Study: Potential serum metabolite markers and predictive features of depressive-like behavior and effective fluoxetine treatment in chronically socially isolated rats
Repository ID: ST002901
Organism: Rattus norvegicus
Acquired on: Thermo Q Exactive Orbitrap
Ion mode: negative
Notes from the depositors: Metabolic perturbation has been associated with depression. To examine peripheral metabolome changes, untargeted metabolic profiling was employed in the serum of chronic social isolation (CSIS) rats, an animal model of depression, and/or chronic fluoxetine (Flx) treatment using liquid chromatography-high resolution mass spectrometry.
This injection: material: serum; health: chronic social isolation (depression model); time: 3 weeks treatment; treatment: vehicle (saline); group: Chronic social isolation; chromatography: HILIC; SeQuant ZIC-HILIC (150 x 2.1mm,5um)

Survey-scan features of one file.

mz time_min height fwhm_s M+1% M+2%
137.0257 0.49 1.5e4 14 - -
89.0292 0.55 1.5e4 35 - -
89.0344 0.55 8.2e3 35 - -
138.0320 0.73 3.4e4 18 - -
144.9246 0.79 8.8e4 41 - -
167.8376 0.84 3.7e5 23 - -
281.1398 0.84 2.9e5 13 - -
96.9592 0.90 1.8e5 20 - -
240.9794 0.90 5.3e4 20 - -
267.1602 0.95 3.6e5 10 - -
110.9771 0.95 2.1e5 20 - -
183.1033 0.95 2.1e5 20 - -
379.2151 0.95 1.9e5 20 - -
162.9835 0.95 1.8e5 20 - -
475.3066 0.95 1.6e5 17 - -
395.2450 0.95 5.6e4 23 - -
250.1454 0.95 5.2e4 20 - -
207.1396 1.01 5.1e5 17 - -
245.0127 1.01 4.3e5 10 - -
179.0360 1.01 4.1e5 23 - -
121.0309 1.01 3.8e5 13 - -
158.0833 1.01 2.6e5 20 - -
169.0879 1.01 2.4e5 20 - -
231.9320 1.01 1.9e5 13 - -
255.1604 1.01 1.9e5 17 - -
155.0725 1.01 1.4e5 30 - -
211.0982 1.01 1.3e5 13 - -
477.3226 1.01 1.2e5 24 - -
237.1137 1.01 1.2e5 17 - -
269.1758 1.01 1.1e5 17 - -
141.0934 1.01 1.0e5 20 - -
152.0364 1.01 8.6e4 13 - -
193.0876 1.01 7.9e4 20 - -
194.0829 1.01 6.5e4 20 - -
161.0245 1.01 5.5e4 10 - -
885.5505 1.07 5.2e5 10 49 -
87.0093 1.07 5.0e5 17 - -
66.0097 1.07 3.4e5 10 - -
126.9373 1.07 3.3e5 17 - -
118.9055 1.07 3.0e5 17 - -
96.0100 1.07 2.7e5 10 - -
75.0090 1.07 1.6e5 13 - -
201.0573 1.07 1.5e5 23 - -
175.0621 1.07 1.2e5 10 - -
135.9722 1.07 1.1e5 13 - -
116.9300 1.12 1.9e5 31 - -
119.9483 1.12 5.1e4 14 - -
204.1246 1.12 3.4e4 14 - -
133.9930 1.12 1.6e4 17 - -
161.9147 1.12 1.4e4 17 - -
218.1039 1.18 3.1e5 17 - -
146.9672 1.18 1.1e5 17 - -
420.0987 1.18 8.1e4 14 - -
172.0415 1.18 7.4e4 17 - -
281.0991 1.18 6.4e4 21 - -
509.3301 1.18 6.2e4 10 - -
430.1274 1.18 6.0e4 14 - -
447.1177 1.18 3.9e4 14 - -
335.2229 1.24 4.4e5 14 21 -
121.0309 1.24 2.2e5 14 - -
183.1035 1.24 2.0e5 17 - -
185.0828 1.24 1.7e5 24 - -
398.2185 1.24 9.7e4 10 - -
221.0129 1.24 3.5e4 14 - -
63.9925 1.24 3.2e4 21 - -
271.2279 1.30 5.3e5 11 - -
229.1448 1.30 4.6e5 11 - -
103.0410 1.30 4.4e5 34 - -
195.0306 1.30 3.6e5 11 - -
299.2590 1.30 2.5e5 14 - -
179.0723 1.30 1.7e5 11 - -
215.1296 1.30 1.4e5 14 - -
208.0657 1.30 2.3e4 14 - -
118.0173 1.30 2.2e4 21 - -
82.0303 1.30 2.2e4 14 - -
121.0057 1.30 1.9e4 17 - -
126.9064 1.30 1.8e4 14 - -
62.9853 1.30 1.8e4 14 - -
109.0420 1.30 1.5e4 14 - -
140.0114 1.30 8.8e3 14 - -
80.9172 1.30 8.4e3 14 - -
153.0569 1.35 3.3e5 14 - -
225.1138 1.35 1.8e5 14 - -
391.2854 1.35 1.3e5 10 - -
353.2333 1.35 1.2e5 17 - -
122.0261 1.35 8.9e4 14 - -
173.1191 1.35 8.9e4 14 - -
227.1294 1.35 7.9e4 14 - -
109.0672 1.35 6.8e4 14 - -
169.0880 1.35 6.2e4 14 - -
349.2020 1.35 3.3e4 14 - -
437.2907 1.41 4.6e5 10 - -
233.0128 1.41 4.5e5 14 10 -
235.0285 1.41 3.8e5 10 - -
143.0725 1.41 3.3e5 10 - -
163.0412 1.41 2.3e5 23 - -
369.2284 1.41 2.1e5 14 - -
113.0259 1.41 1.8e5 23 - -
199.0984 1.41 1.3e5 10 - -
125.9302 1.41 9.9e4 17 - -
